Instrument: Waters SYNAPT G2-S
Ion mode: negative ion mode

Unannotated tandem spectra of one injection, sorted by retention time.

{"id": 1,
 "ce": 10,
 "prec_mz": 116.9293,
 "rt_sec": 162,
 "moz": [64.7098,115.0549,116.9278],
 "height": [0.32,0.30,1.00]}

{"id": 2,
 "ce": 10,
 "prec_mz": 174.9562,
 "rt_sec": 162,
 "moz": [159.8955],
 "height": [1.00]}

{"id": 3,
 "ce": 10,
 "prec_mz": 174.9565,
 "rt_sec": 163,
 "moz": [174.9575],
 "height": [1.00]}

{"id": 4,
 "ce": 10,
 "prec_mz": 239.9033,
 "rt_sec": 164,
 "moz": [130.9641,149.9199,150.9154,194.9044],
 "height": [0.19,0.15,1.00,0.28]}

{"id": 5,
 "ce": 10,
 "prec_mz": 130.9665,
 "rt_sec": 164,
 "moz": [86.4048],
 "height": [1.00]}

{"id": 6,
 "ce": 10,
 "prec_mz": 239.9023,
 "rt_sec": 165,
 "moz": [131.8960,132.9036,150.9163,151.9183,168.9124,224.8534,224.8599],
 "height": [0.21,0.46,1.00,0.36,0.46,0.13,0.61]}

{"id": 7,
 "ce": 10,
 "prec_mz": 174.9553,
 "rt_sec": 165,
 "moz": [130.9659],
 "height": [1.00]}

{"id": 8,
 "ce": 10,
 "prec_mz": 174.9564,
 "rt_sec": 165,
 "moz": [96.4072],
 "height": [1.00]}

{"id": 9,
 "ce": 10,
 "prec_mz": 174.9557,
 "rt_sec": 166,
 "moz": [174.9560],
 "height": [1.00]}

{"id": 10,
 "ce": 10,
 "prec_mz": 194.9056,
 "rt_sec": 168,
 "moz": [177.8915],
 "height": [1.00]}

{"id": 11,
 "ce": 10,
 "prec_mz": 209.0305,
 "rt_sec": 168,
 "moz": [139.9159],
 "height": [1.00]}

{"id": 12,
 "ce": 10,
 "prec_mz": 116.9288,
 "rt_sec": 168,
 "moz": [99.9249,116.9297],
 "height": [0.15,1.00]}

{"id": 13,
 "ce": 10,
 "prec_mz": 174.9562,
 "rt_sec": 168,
 "moz": [84.9580],
 "height": [1.00]}

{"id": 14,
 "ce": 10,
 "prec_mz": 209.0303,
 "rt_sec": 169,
 "moz": [209.0433],
 "height": [1.00]}

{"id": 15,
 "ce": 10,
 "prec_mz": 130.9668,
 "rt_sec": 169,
 "moz": [88.9330],
 "height": [1.00]}

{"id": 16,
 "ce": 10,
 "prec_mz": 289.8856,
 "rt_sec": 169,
 "moz": [207.8552,240.8188,243.8752],
 "height": [1.00,0.64,0.81]}

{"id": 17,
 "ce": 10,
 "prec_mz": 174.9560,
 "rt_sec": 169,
 "moz": [130.9690],
 "height": [1.00]}

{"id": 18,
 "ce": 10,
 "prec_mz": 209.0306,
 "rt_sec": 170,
 "moz": [145.0142,167.9209],
 "height": [1.00,0.38]}

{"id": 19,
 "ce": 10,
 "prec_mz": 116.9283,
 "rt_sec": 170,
 "moz": [92.5341,116.9278],
 "height": [0.76,1.00]}

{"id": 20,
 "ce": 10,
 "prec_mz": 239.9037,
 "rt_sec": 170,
 "moz": [132.8964,132.9077,149.9043,150.9113,150.9188,194.9036,222.8452],
 "height": [0.34,1.00,0.26,0.44,0.64,0.31,0.26]}

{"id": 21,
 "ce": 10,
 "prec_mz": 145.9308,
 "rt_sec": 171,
 "moz": [121.0190],
 "height": [1.00]}

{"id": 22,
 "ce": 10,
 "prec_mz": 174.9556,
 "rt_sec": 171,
 "moz": [128.5818],
 "height": [1.00]}

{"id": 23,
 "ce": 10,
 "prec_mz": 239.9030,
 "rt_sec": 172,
 "moz": [84.9641,100.9339,150.9156,151.9036,151.9129,152.9117,160.8933,174.9557,195.0379],
 "height": [1.00,0.20,0.50,0.54,0.15,0.35,0.36,0.55,0.48]}

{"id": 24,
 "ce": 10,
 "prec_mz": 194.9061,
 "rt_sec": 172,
 "moz": [149.9098,152.8966,160.8674],
 "height": [1.00,0.48,0.33]}

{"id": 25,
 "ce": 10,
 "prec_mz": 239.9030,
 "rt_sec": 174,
 "moz": [132.9060,150.9157,151.9186,225.8674],
 "height": [0.45,1.00,0.35,0.71]}

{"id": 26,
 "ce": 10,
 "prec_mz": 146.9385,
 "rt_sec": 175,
 "moz": [102.9553],
 "height": [1.00]}

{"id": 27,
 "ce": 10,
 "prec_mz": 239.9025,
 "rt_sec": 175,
 "moz": [112.0272,132.9048,150.0515,150.9144,168.8869,203.8663,222.8550],
 "height": [0.15,0.51,0.16,1.00,0.17,0.27,0.26]}

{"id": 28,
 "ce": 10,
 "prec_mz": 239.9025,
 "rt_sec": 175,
 "moz": [96.9607,99.9366,130.9691,132.9082,134.8992,146.9063,150.9172,162.8899,221.8606],
 "height": [0.56,1.00,0.42,0.75,0.47,0.29,0.91,0.49,0.82]}

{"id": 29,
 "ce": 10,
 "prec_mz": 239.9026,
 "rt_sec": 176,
 "moz": [104.9262,116.9254,132.9064,149.9094,150.9149,168.0583,174.9562,222.8599],
 "height": [0.77,0.41,1.00,0.36,0.45,0.41,0.32,0.21]}

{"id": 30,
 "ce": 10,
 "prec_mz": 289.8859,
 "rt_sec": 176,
 "moz": [150.9155,157.8969,217.8744,225.8677,225.8807,245.8562],
 "height": [0.82,0.64,0.96,0.46,1.00,0.56]}

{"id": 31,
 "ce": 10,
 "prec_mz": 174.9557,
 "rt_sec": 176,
 "moz": [134.9593],
 "height": [1.00]}

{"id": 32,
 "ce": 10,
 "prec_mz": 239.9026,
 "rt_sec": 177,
 "moz": [89.9401,93.9070,130.9062,149.9037,150.9124,150.9176,161.9065,174.9548,174.9657,194.9064],
 "height": [0.45,0.34,0.40,0.51,0.44,0.45,0.96,1.00,0.45,0.27]}

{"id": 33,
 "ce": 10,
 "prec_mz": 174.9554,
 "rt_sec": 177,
 "moz": [62.0842,84.9452,103.0728,130.9674,135.9194,159.8934,174.9591],
 "height": [0.35,0.20,0.27,0.37,1.00,0.35,0.59]}

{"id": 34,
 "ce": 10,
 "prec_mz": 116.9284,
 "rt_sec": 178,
 "moz": [116.9273],
 "height": [1.00]}

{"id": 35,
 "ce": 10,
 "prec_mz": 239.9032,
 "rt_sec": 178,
 "moz": [86.9784,132.9034,148.9001,150.9121,168.8911,194.9097,207.8571,222.8582],
 "height": [0.52,0.24,0.91,1.00,0.46,0.38,0.47,0.24]}

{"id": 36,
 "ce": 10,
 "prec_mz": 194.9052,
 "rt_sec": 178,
 "moz": [68.1322],
 "height": [1.00]}

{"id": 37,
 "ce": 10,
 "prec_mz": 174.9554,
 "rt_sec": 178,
 "moz": [86.9756],
 "height": [1.00]}

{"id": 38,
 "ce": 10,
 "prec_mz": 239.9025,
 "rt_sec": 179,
 "moz": [130.9637,132.9036,150.9146,150.9231,153.9185,162.8990,174.9529,174.9570,194.9098,195.9065],
 "height": [0.24,0.13,1.00,0.24,0.19,0.25,0.46,0.21,0.42,0.14]}

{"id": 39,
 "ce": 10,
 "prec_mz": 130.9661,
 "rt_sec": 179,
 "moz": [107.3871],
 "height": [1.00]}

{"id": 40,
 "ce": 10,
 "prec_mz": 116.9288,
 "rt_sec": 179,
 "moz": [109.4003,116.9264],
 "height": [0.59,1.00]}

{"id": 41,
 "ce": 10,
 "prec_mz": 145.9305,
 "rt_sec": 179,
 "moz": [60.4446],
 "height": [1.00]}

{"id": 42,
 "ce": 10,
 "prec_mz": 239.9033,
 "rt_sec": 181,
 "moz": [102.9706,150.9176,201.0427],
 "height": [0.56,1.00,0.54]}

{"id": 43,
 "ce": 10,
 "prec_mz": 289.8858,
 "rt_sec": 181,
 "moz": [144.8881,225.8707,227.8809,271.8745],
 "height": [0.60,0.70,0.40,1.00]}

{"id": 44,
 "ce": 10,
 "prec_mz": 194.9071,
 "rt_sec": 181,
 "moz": [146.9063,150.9169],
 "height": [0.71,1.00]}

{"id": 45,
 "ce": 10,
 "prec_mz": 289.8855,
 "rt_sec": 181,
 "moz": [227.8483,227.8641,246.9108],
 "height": [0.29,0.33,1.00]}

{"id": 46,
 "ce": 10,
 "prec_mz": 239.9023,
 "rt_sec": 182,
 "moz": [131.8942,150.9150,151.9220,152.9220,174.9575,194.9025,197.9028],
 "height": [0.16,0.74,0.30,1.00,0.73,0.12,0.53]}

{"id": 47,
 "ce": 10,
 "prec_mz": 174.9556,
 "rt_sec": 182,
 "moz": [130.9681],
 "height": [1.00]}

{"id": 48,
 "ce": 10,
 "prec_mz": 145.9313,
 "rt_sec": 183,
 "moz": [101.9392],
 "height": [1.00]}

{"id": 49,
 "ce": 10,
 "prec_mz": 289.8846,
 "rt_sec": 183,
 "moz": [127.9817,144.3992,245.8761],
 "height": [1.00,0.47,0.48]}

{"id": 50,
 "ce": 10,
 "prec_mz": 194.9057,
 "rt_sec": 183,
 "moz": [152.9048,178.8872],
 "height": [1.00,0.78]}

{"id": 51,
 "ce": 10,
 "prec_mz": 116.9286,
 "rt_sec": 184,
 "moz": [100.3936,116.9247],
 "height": [0.43,1.00]}

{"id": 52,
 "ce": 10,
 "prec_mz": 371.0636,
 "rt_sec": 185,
 "moz": [85.0288,148.8969,150.9375,191.0167,198.9003,209.0370,209.8481,264.8271,308.8141],
 "height": [0.62,1.00,0.27,0.38,0.59,0.44,0.30,0.28,0.42]}

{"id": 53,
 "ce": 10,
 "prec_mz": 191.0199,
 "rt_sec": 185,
 "moz": [79.9566,100.9342,132.9084,145.9851,150.9149],
 "height": [0.20,0.20,1.00,0.39,0.39]}

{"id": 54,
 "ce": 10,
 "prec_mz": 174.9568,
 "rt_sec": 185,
 "moz": [56.5955,59.6616,84.6198,90.1887,101.7906,109.4167,131.4359,147.3157,170.3320],
 "height": [0.58,0.96,1.00,0.28,0.32,0.52,0.42,0.30,0.66]}

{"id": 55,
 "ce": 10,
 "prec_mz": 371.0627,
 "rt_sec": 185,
 "moz": [147.0336,191.0192,209.0401,210.0363,211.0327,232.2001,289.9348,324.8754,327.0698,355.8350],
 "height": [0.66,0.14,0.31,1.00,0.19,0.18,0.20,0.25,0.54,0.23]}

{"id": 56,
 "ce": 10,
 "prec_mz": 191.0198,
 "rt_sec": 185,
 "moz": [150.9149,156.9110,164.0470],
 "height": [0.49,0.44,1.00]}

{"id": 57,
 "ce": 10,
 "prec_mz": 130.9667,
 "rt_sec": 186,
 "moz": [120.3811],
 "height": [1.00]}

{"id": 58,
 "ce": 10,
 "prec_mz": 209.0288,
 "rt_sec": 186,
 "moz": [208.9198],
 "height": [1.00]}

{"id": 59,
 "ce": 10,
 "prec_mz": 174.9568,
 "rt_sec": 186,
 "moz": [82.9916],
 "height": [1.00]}

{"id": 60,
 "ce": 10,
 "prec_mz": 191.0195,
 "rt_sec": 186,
 "moz": [76.9722,102.9484,132.5017,151.5327,179.5005],
 "height": [0.83,0.40,0.58,0.28,1.00]}

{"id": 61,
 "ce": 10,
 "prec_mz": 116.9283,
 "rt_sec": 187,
 "moz": [83.8047,116.9297],
 "height": [0.50,1.00]}

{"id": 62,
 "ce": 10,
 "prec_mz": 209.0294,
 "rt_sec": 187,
 "moz": [162.9598],
 "height": [1.00]}

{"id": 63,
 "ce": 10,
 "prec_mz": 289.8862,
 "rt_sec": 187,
 "moz": [209.8540,226.8863,227.8788],
 "height": [0.40,0.63,1.00]}

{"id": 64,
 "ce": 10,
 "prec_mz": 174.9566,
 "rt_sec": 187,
 "moz": [50.9089,54.5653,61.7234,65.9938,73.1734,82.1866,97.3853,121.8191,128.6022],
 "height": [0.20,0.32,0.71,0.55,0.29,0.26,0.55,0.68,1.00]}

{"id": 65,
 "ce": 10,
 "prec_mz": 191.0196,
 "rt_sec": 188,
 "moz": [132.9009,134.0172,145.8926],
 "height": [1.00,0.25,0.53]}

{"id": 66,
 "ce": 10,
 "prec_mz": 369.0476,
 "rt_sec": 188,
 "moz": [77.9153,112.0326,150.9203,191.0222,209.0288,261.0908,280.8737,326.0666,332.8280,339.0442],
 "height": [0.28,0.63,0.37,1.00,0.52,0.30,0.53,0.30,0.29,0.90]}

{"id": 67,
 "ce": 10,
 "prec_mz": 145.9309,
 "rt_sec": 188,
 "moz": [130.9109],
 "height": [1.00]}

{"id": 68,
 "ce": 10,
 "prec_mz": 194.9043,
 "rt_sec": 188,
 "moz": [148.8969],
 "height": [1.00]}

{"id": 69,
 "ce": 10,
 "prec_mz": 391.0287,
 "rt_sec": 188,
 "moz": [161.0687,179.0377,184.8609,213.0032,231.0071,256.9136,276.0244,314.8074,324.8381,375.0301],
 "height": [0.42,0.48,0.49,0.32,0.24,0.27,0.54,0.60,1.00,0.65]}

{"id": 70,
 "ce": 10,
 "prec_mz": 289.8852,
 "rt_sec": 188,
 "moz": [194.9081,243.8753,243.8814,244.8872,247.8542],
 "height": [1.00,0.65,0.66,0.58,0.87]}

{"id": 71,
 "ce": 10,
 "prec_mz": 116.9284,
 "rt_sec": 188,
 "moz": [116.9273],
 "height": [1.00]}

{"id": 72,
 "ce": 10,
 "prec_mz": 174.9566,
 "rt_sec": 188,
 "moz": [86.9777,132.2338,146.9600,155.9159],
 "height": [1.00,0.45,0.29,0.91]}

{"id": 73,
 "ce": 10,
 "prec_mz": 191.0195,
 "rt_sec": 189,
 "moz": [144.8656,150.9130,162.8917],
 "height": [1.00,0.57,0.75]}

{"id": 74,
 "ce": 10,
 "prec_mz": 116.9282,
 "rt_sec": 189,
 "moz": [99.9267],
 "height": [1.00]}

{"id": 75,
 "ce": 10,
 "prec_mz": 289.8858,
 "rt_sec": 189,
 "moz": [208.8695,210.8638,230.8689,244.8622],
 "height": [0.68,1.00,0.51,0.51]}

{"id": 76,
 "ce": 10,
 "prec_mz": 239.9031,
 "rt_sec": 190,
 "moz": [130.9675,132.9035,133.9053,133.9210,150.9153,151.9155,153.9090,194.9060,207.8600,220.9026],
 "height": [0.21,0.27,0.18,0.27,1.00,0.15,0.19,0.24,0.14,0.22]}

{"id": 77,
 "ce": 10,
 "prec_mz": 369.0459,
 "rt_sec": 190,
 "moz": [111.0072,129.0159,129.0227,133.0269,147.0329,191.0184,209.0291,235.8747,323.8611,363.2854],
 "height": [0.68,0.47,0.36,0.30,0.43,0.28,1.00,0.38,0.34,0.43]}

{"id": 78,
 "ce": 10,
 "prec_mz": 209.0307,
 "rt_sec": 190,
 "moz": [190.8778],
 "height": [1.00]}

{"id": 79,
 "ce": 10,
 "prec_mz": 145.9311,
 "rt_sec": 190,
 "moz": [102.9703],
 "height": [1.00]}

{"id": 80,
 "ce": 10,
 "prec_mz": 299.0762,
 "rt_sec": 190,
 "moz": [211.8841,264.8270,282.9004],
 "height": [0.46,0.66,1.00]}

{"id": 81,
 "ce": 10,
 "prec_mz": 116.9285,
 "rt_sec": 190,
 "moz": [116.9260],
 "height": [1.00]}

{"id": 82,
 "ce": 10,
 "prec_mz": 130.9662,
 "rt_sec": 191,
 "moz": [80.0290],
 "height": [1.00]}

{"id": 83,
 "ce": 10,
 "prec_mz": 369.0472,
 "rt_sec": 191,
 "moz": [51.9221,71.0130,85.0277,86.9730,116.0454,119.8343,133.0137,148.0340,209.0313,361.9729],
 "height": [0.51,0.59,0.85,0.61,0.55,0.54,0.78,1.00,0.90,0.61]}

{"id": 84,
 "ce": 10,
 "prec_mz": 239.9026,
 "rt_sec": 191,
 "moz": [130.9649,131.8997,132.9053,149.9069,150.9169,174.9531,194.9073,198.0782],
 "height": [0.37,0.69,1.00,0.41,0.49,0.47,0.95,0.37]}

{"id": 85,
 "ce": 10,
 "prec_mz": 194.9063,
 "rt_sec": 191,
 "moz": [77.2753,149.9043,150.9187],
 "height": [1.00,0.50,0.47]}

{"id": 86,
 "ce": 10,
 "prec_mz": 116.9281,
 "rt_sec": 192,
 "moz": [116.9278],
 "height": [1.00]}

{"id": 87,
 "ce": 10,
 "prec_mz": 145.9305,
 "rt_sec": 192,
 "moz": [144.9438],
 "height": [1.00]}

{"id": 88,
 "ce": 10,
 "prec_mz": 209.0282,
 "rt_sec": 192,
 "moz": [150.9177,163.9861],
 "height": [1.00,0.39]}

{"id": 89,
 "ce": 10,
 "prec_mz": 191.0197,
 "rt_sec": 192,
 "moz": [64.9639,140.8307,161.8620,171.0388,176.8944,177.9041],
 "height": [0.77,0.46,1.00,0.31,0.61,0.33]}

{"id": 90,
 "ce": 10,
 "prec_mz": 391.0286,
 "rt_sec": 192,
 "moz": [125.0198,161.0206,189.0447,196.9261,213.0017,213.0111,232.8928,280.8943,375.7845],
 "height": [0.64,0.61,0.47,0.35,0.18,1.00,0.30,0.35,0.27]}

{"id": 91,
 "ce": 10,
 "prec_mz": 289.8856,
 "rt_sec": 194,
 "moz": [174.0292,180.7282,276.8679],
 "height": [0.36,1.00,0.57]}

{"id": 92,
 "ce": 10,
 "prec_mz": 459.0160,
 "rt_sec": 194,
 "moz": [174.9530,191.0204,213.0066,224.9358,231.0152,254.9179,266.9016,330.8962,369.7854,459.0173],
 "height": [0.52,0.46,0.61,0.47,1.00,0.43,0.62,0.61,0.45,0.96]}

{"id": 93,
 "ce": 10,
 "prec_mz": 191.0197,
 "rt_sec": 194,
 "moz": [162.0638,179.2083,191.0198],
 "height": [0.24,0.20,1.00]}

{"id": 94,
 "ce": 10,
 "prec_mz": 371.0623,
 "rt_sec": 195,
 "moz": [58.0370,85.0294,134.0375,147.0328,163.0412,180.0378,191.0168,209.0308,216.8749,371.0643],
 "height": [0.29,0.16,0.34,0.15,0.31,0.26,0.10,1.00,0.12,0.13]}

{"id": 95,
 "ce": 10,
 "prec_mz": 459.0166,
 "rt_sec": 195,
 "moz": [86.9759,121.0291,134.0318,147.9120,191.0197,191.8766,201.0181,202.9774,264.9078,347.0363],
 "height": [0.79,0.64,0.42,0.68,0.79,0.79,0.47,0.58,0.62,1.00]}

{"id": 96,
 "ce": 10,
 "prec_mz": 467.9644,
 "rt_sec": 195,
 "moz": [83.9314,114.9472,134.0340,171.9479,188.9619,207.8543,308.8201,378.9690,422.9705,424.9813],
 "height": [0.33,0.59,0.41,0.95,0.57,0.50,0.35,0.33,1.00,0.63]}

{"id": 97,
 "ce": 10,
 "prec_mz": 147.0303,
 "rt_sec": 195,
 "moz": [102.9499,102.9708],
 "height": [0.84,1.00]}

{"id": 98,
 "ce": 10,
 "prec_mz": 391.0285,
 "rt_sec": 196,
 "moz": [85.0285,191.0219,213.0020,231.0161,231.8454,234.2863,299.0211,347.0358,373.0158,391.0263],
 "height": [0.67,0.54,0.85,0.24,0.38,0.25,0.47,0.55,0.43,1.00]}

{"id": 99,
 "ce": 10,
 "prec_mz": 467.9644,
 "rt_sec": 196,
 "moz": [85.0269,114.9473,158.9360,171.9462,228.9653,241.9706,247.9785,260.9796,378.0278,422.9669],
 "height": [0.36,0.46,0.62,0.62,0.39,0.35,1.00,0.35,0.56,0.73]}

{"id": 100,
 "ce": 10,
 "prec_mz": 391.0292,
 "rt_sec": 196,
 "moz": [85.0279,134.0371,135.0438,150.0335,176.0487,231.0103,305.0572,347.0464,373.0230,391.0329],
 "height": [1.00,0.25,0.20,0.18,0.24,0.18,0.20,0.42,0.22,0.17]}
